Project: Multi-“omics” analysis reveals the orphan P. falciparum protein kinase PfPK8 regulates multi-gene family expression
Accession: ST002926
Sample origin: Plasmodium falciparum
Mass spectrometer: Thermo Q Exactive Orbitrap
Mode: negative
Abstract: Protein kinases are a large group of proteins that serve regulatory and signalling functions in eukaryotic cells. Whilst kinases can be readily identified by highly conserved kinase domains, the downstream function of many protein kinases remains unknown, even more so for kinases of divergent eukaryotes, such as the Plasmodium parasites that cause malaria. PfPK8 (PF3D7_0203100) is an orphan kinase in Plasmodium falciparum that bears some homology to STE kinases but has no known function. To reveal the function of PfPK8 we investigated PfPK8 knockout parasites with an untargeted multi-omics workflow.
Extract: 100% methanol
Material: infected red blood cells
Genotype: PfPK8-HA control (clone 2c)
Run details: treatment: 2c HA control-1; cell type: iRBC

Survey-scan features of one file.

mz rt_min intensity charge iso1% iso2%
1015.675 26.31 8.2e4 - - -
122.958 26.33 2.3e5 - - -
878.211 26.33 8.3e4 - - -
188.954 26.37 3.1e5 - - -
140.966 26.38 1.1e5 - - -
188.962 26.38 1.1e5 - - -
966.011 26.38 6.8e4 - - -
100.998 26.40 1.1e5 - - -
144.963 26.40 1.0e5 - - -
112.996 26.40 9.7e4 - - -
91.022 26.40 8.5e4 - - -
184.950 26.40 8.4e4 - - -
100.992 26.41 2.2e5 - - -
115.040 26.41 1.2e5 - - -
972.681 26.41 6.2e4 - - -
979.343 26.41 5.3e4 - - -
222.915 26.43 6.2e4 - - -
648.118 26.43 5.1e4 - - -
156.943 26.48 7.4e4 - - -
462.847 26.50 6.5e4 2 38 -
409.868 26.52 9.8e4 2 26 -
442.853 26.52 7.5e4 2 29 -
417.856 26.52 6.8e4 - - -
450.842 26.52 6.0e4 - - -
503.823 26.52 5.4e4 1 30 -
364.874 26.54 7.8e4 - - -
311.892 26.54 5.5e4 - - -
356.885 26.55 1.0e5 - - -
250.921 26.55 9.5e4 2 19 -
336.887 26.55 9.3e4 2 30 -
408.855 26.57 1.0e5 - - -
344.877 26.57 9.6e4 - - -
291.895 26.57 7.9e4 - - -
246.930 26.57 7.9e4 - - -
355.873 26.59 1.3e5 - - -
375.869 26.59 9.3e4 - - -
628.771 26.59 8.4e4 - - -
112.972 26.59 8.1e4 - - -
397.859 26.59 8.0e4 - - -
180.958 26.59 6.4e4 - - -
840.699 26.59 5.8e4 - - -
562.798 26.59 5.0e4 - - -
416.842 26.61 2.7e5 - - -
456.835 26.61 1.0e5 - - -
522.806 26.61 8.6e4 - - -
500.819 26.61 6.8e4 - - -
352.863 26.61 6.4e4 - - -
328.878 26.61 5.6e4 - - -
458.829 26.61 5.0e4 - - -
310.878 26.63 2.6e5 - - -
350.870 26.63 2.0e5 - - -
96.960 26.63 6.2e4 - - -
244.906 26.64 3.3e5 - - -
112.978 26.64 2.1e5 - - -
432.816 26.64 1.7e5 - - -
112.996 26.64 1.5e5 - - -
538.781 26.64 7.9e4 - - -
472.808 26.64 6.2e4 - - -
410.824 26.64 5.7e4 - - -
516.794 26.64 5.2e4 - - -
326.852 26.66 2.2e5 - - -
96.970 26.66 1.4e5 - - -
366.844 26.66 1.4e5 - - -
90.971 26.66 8.7e4 - - -
532.770 26.66 6.9e4 - - -
554.755 26.66 5.9e4 - - -
169.098 26.66 5.4e4 - - -
260.880 26.68 2.8e5 - - -
448.790 26.68 1.3e5 - - -
382.818 26.68 8.8e4 - - -
548.744 26.68 6.2e4 - - -
304.870 26.68 5.6e4 - - -
342.826 26.70 1.9e5 - - -
156.952 26.70 1.2e5 - - -
464.764 26.70 9.9e4 - - -
564.718 26.70 5.7e4 - - -
480.737 26.72 1.0e5 - - -
398.792 26.72 8.4e4 - - -
112.999 26.72 7.1e4 - - -
200.942 26.74 2.1e5 - - -
580.691 26.74 7.3e4 - - -
278.852 26.74 6.9e4 - - -
458.756 26.75 8.6e4 - - -
558.711 26.75 6.4e4 - - -
112.994 26.77 2.6e5 - - -
658.669 26.77 6.7e4 - - -
498.710 26.77 5.8e4 - - -
113.001 26.77 5.2e4 - - -
116.948 26.79 1.3e5 - - -
496.711 26.79 1.2e5 - - -
596.667 26.79 8.8e4 - - -
516.719 26.79 5.5e4 - - -
89.024 26.81 3.5e5 - - -
182.931 26.81 3.0e5 - - -
91.040 26.81 6.0e4 - - -
696.623 26.81 5.8e4 - - -
138.942 26.82 4.6e5 - - -
101.024 26.82 8.3e4 - - -
159.066 26.82 6.1e4 - - -
112.977 26.84 2.3e5 - - -
320.844 26.84 1.7e5 - - -
520.757 26.84 6.8e4 - - -
276.854 26.87 3.2e5 - - -
222.885 26.87 1.3e5 - - -
236.894 26.87 6.5e4 - - -
322.842 26.87 5.8e4 - - -
358.799 26.89 3.0e5 - - -
112.994 26.89 2.5e5 - - -
236.886 26.89 1.8e5 - - -
498.774 26.89 1.6e5 - - -
112.975 26.89 1.4e5 - - -
420.801 26.89 1.1e5 - - -
360.798 26.89 8.3e4 - - -
160.971 26.89 7.6e4 - - -
238.886 26.89 7.0e4 - - -
836.601 26.89 6.8e4 - - -
282.888 26.89 6.5e4 - - -
516.684 26.89 6.5e4 - - -
593.663 26.89 6.4e4 - - -
706.643 26.89 5.9e4 - - -
294.826 26.91 5.0e5 - - -
512.685 26.91 4.9e5 - - -
638.686 26.91 1.6e5 - - -
160.938 26.91 1.5e5 - - -
576.685 26.91 1.4e5 - - -
337.821 26.91 1.2e5 - - -
414.766 26.91 1.1e5 - - -
556.708 26.91 9.4e4 - - -
440.771 26.91 8.9e4 - - -
852.510 26.91 7.3e4 - - -
500.774 26.91 7.3e4 - - -
606.686 26.91 7.3e4 - - -
212.942 26.91 7.1e4 - - -
605.687 26.91 6.3e4 - - -
536.730 26.92 4.9e5 1 21 52
474.730 26.92 4.5e5 1 12 50
139.976 26.92 2.5e5 - - -
236.881 26.92 1.4e5 - - -
95.986 26.92 1.3e5 - - -
256.870 26.92 1.2e5 - - -
238.878 26.92 9.8e4 - - -
850.511 26.92 7.1e4 - - -
540.728 26.92 5.4e4 - - -
146.953 26.92 5.2e4 - - -
172.926 26.94 4.4e5 - - -
182.910 26.94 3.0e5 - - -
636.688 26.94 2.8e5 - - -
676.641 26.94 2.0e5 1 19 23
240.857 26.94 1.7e5 - - -
650.598 26.94 1.3e5 - - -
320.823 26.94 1.1e5 - - -
774.600 26.94 9.3e4 - - -
625.664 26.94 9.2e4 1 64 -
725.621 26.94 7.5e4 1 24 -
362.860 26.94 5.8e4 - - -
570.652 26.94 5.6e4 - - -
838.600 26.94 5.5e4 - - -
322.822 26.94 5.4e4 - - -
926.422 26.94 5.1e4 - - -
254.872 26.96 5.2e5 - - -
300.860 26.96 3.0e5 - - -
674.643 26.96 3.0e5 - - -
514.683 26.96 2.6e5 - - -
218.914 26.96 1.9e5 - - -
712.599 26.96 1.7e5 - - -
242.895 26.96 1.7e5 - - -
360.862 26.96 1.5e5 - - -
736.645 26.96 1.5e5 - - -
614.641 26.96 1.4e5 - - -
555.708 26.96 1.3e5 - - -
714.597 26.96 1.3e5 - - -
812.556 26.96 1.2e5 - - -
652.595 26.96 1.1e5 - - -
525.708 26.96 1.1e5 - - -
524.708 26.96 1.0e5 - - -
134.970 26.96 8.9e4 - - -
156.939 26.96 8.2e4 - - -
890.467 26.96 8.1e4 - - -
244.911 26.96 8.0e4 - - -
888.468 26.96 7.3e4 - - -
814.554 26.96 7.3e4 - - -
434.736 26.96 7.1e4 - - -
874.555 26.96 6.9e4 - - -
788.511 26.96 6.3e4 - - -
526.708 26.96 6.1e4 - - -
168.952 26.96 5.4e4 - - -
282.867 26.96 5.3e4 - - -
587.708 26.96 5.3e4 - - -
694.622 26.96 5.3e4 - - -
756.622 26.96 5.0e4 - - -
574.686 26.97 3.3e5 - - -
612.642 26.97 2.5e5 - - -
130.975 26.97 1.8e5 - - -
98.949 26.97 1.3e5 - - -
392.784 26.97 1.2e5 - - -
598.733 26.97 1.1e5 - - -
568.653 26.97 9.4e4 - - -
378.770 26.97 8.2e4 - - -
200.921 26.97 8.1e4 - - -
698.689 26.97 6.6e4 - - -
505.731 26.97 6.4e4 - - -
644.643 26.97 6.0e4 - - -
296.824 26.97 5.7e4 - - -
394.782 26.97 5.3e4 - - -
116.974 26.99 8.3e4 - - -
738.642 26.99 8.2e4 - - -
656.667 26.99 8.0e4 - - -
174.924 26.99 7.5e4 - - -
776.599 26.99 7.1e4 - - -
876.555 26.99 5.2e4 - - -
607.686 26.99 5.2e4 - - -
750.555 27.00 1.1e5 - - -
198.925 27.00 7.2e4 - - -
624.666 27.00 7.0e4 - - -
594.664 27.00 6.4e4 - - -
637.689 27.00 5.0e4 - - -
116.969 27.02 4.4e5 - - -
160.963 27.02 2.2e5 - - -
160.931 27.02 1.4e5 - - -
91.022 27.02 9.2e4 - - -
605.687 27.02 7.3e4 - - -
154.929 27.02 7.2e4 - - -
236.829 27.02 7.2e4 - - -
752.554 27.02 7.2e4 - - -
693.620 27.02 5.9e4 - - -
775.600 27.02 5.3e4 - - -
575.686 27.04 1.2e5 - - -
102.963 27.04 7.0e4 - - -
455.753 27.04 5.0e4 - - -
675.644 27.06 8.6e4 - - -
506.729 27.06 6.9e4 - - -
116.953 27.09 2.5e5 - - -
112.979 27.09 1.6e5 - - -
116.951 27.14 1.8e5 - - -
160.935 27.14 9.9e4 - - -
160.963 27.16 7.9e4 - - -
112.977 27.21 2.8e5 - - -
480.738 27.33 6.2e4 - - -
342.826 27.35 1.1e5 - - -
398.792 27.35 5.8e4 - - -
112.996 27.39 1.4e5 - - -
172.917 27.39 7.5e4 - - -
112.993 27.45 1.9e5 - - -
112.979 27.45 1.8e5 - - -
260.880 27.45 1.7e5 - - -
96.970 27.45 1.2e5 - - -
326.852 27.45 8.9e4 - - -
94.980 27.45 8.0e4 - - -
278.878 27.45 6.4e4 - - -
112.997 27.50 1.5e5 - - -
204.913 27.58 3.4e5 1 3 -
238.888 27.58 6.6e4 - - -
90.971 27.59 9.7e4 - - -
184.968 27.63 9.6e4 - - -
310.878 27.63 5.7e4 - - -
244.906 27.65 1.2e5 - - -
140.966 27.65 6.7e4 1 14 -
222.913 27.65 6.0e4 - - -
262.904 27.67 6.7e4 - - -
121.041 27.67 5.1e4 - - -
112.977 27.69 2.3e5 - - -
122.968 27.71 9.3e4 - - -
140.978 27.73 6.8e4 - - -
180.958 27.73 5.1e4 1 14 -
112.994 27.74 2.7e5 - - -
112.979 27.74 1.6e5 - - -
156.943 27.76 6.2e4 - - -
228.932 27.76 5.2e4 - - -
188.939 27.78 8.9e4 - - -
112.977 27.82 2.3e5 - - -
164.035 27.82 9.9e4 - - -
96.970 27.83 2.5e5 - - -
221.082 27.85 2.7e5 1 14 -
98.967 27.85 6.7e4 - - -
242.176 27.85 5.8e4 - - -
89.024 27.87 3.6e5 - - -
236.106 27.87 2.0e5 1 15 -
220.147 27.87 7.1e4 - - -
146.966 27.89 3.8e5 - - -
216.981 27.89 1.7e5 1 8 -
107.987 27.89 1.3e5 - - -
356.172 27.89 1.1e5 1 23 -
164.021 27.89 9.2e4 - - -
207.139 27.89 6.4e4 1 19 -
101.981 27.89 5.6e4 - - -
113.989 27.90 3.2e5 - - -
215.165 27.90 5.7e4 - - -
151.040 27.92 7.7e4 - - -
94.993 27.96 6.9e4 - - -
448.230 27.96 5.7e4 - - -
742.542 27.96 5.1e4 - - -
181.072 27.97 1.5e5 - - -
172.142 27.97 6.0e4 - - -
96.970 28.00 2.9e5 - - -
144.067 28.00 6.9e4 - - -
98.025 28.00 6.7e4 - - -
95.980 28.00 6.1e4 - - -
101.024 28.04 7.6e4 - - -
112.974 28.06 1.8e5 - - -
142.051 28.06 5.2e4 - - -
158.082 28.07 6.0e4 - - -
149.082 28.07 5.7e4 - - -
386.238 28.09 7.9e4 - - -
157.087 28.09 6.3e4 - - -
524.860 28.09 6.2e4 - - -
474.315 28.10 6.2e4 - - -
154.087 28.10 5.9e4 - - -
89.024 28.12 4.0e5 - - -
535.312 28.12 5.9e4 - - -
143.071 28.14 8.3e4 - - -
255.276 28.14 7.0e4 - - -
185.112 28.14 6.9e4 - - -
170.094 28.14 6.1e4 - - -
227.238 28.14 5.8e4 - - -
235.122 28.15 2.9e5 - - -
473.312 28.15 2.5e5 - - -
241.192 28.15 1.6e5 - - -
761.479 28.15 8.8e4 - - -
137.024 28.15 8.4e4 - - -
496.327 28.15 7.4e4 - - -
391.297 28.17 2.6e5 1 32 -
185.130 28.17 9.1e4 - - -
714.476 28.17 8.7e4 - - -
228.124 28.17 8.7e4 - - -
87.618 28.17 6.7e4 - - -
155.072 28.17 6.7e4 - - -
777.455 28.17 5.8e4 - - -
227.226 28.18 3.7e5 - - -
225.185 28.18 1.4e5 - - -
451.396 28.18 1.3e5 - - -
219.176 28.18 8.2e4 - - -
549.306 28.18 7.7e4 - - -
495.323 28.21 3.1e5 - - -
221.155 28.21 3.1e5 - - -
278.148 28.21 1.5e5 - - -
152.018 28.21 1.1e5 - - -
286.177 28.21 9.2e4 - - -
121.030 28.23 2.6e5 - - -
284.243 28.23 1.0e5 - - -
471.263 28.23 1.0e5 - - -
457.248 28.23 1.0e5 - - -
103.015 28.23 8.8e4 - - -
327.230 28.23 8.5e4 - - -
315.229 28.23 5.4e4 - - -
184.134 28.24 5.1e4 - - -
321.218 28.26 2.0e5 - - -
271.167 28.26 1.6e5 - - -
155.083 28.26 1.2e5 - - -
392.761 28.26 5.6e4 - - -
760.514 28.28 3.8e5 1 58 -
462.246 28.28 3.7e5 - - -
810.530 28.28 3.6e5 1 67 -
812.543 28.28 2.6e5 - - -
701.513 28.28 2.0e5 - - -
673.482 28.28 2.0e5 - - -
849.549 28.28 1.7e5 - - -
292.192 28.28 1.6e5 - - -
774.530 28.28 1.6e5 - - -
288.157 28.28 1.5e5 - - -
371.219 28.28 8.7e4 - - -
148.953 28.28 6.5e4 - - -
126.056 28.28 6.3e4 - - -
393.769 28.29 5.1e5 - - -
87.618 28.29 2.0e5 - - -
885.550 28.29 1.8e5 - - -
195.150 28.29 1.7e5 - - -
775.542 28.29 1.3e5 - - -
327.181 28.29 1.2e5 - - -
340.224 28.29 7.0e4 - - -
87.730 28.29 6.5e4 - - -
784.516 28.29 6.2e4 - - -
227.232 28.31 4.0e5 - - -
451.263 28.31 3.4e5 - - -
255.269 28.31 3.2e5 - - -
714.511 28.31 2.9e5 - - -
379.753 28.31 2.2e5 2 64 -
702.512 28.31 2.1e5 - - -
225.137 28.31 2.1e5 - - -
241.181 28.31 1.9e5 - - -
513.249 28.31 1.7e5 - - -
465.309 28.31 1.6e5 - - -
95.954 28.31 1.6e5 - - -
250.145 28.31 1.6e5 - - -
159.066 28.31 1.4e5 - - -
99.045 28.31 1.2e5 - - -
95.951 28.31 6.3e4 - - -
248.973 28.32 1.9e5 - - -
299.234 28.32 1.8e5 - - -
206.155 28.32 1.5e5 - - -
440.332 28.32 1.5e5 - - -
325.214 28.32 9.7e4 - - -
213.150 28.32 8.0e4 - - -
340.261 28.32 5.9e4 - - -
777.520 28.34 4.9e5 - - -
91.022 28.34 3.0e5 - - -
473.282 28.34 1.3e5 - - -
887.564 28.34 8.6e4 - - -
225.185 28.35 2.1e5 - - -
255.198 28.37 3.8e5 - - -
112.995 28.38 4.5e5 - - -
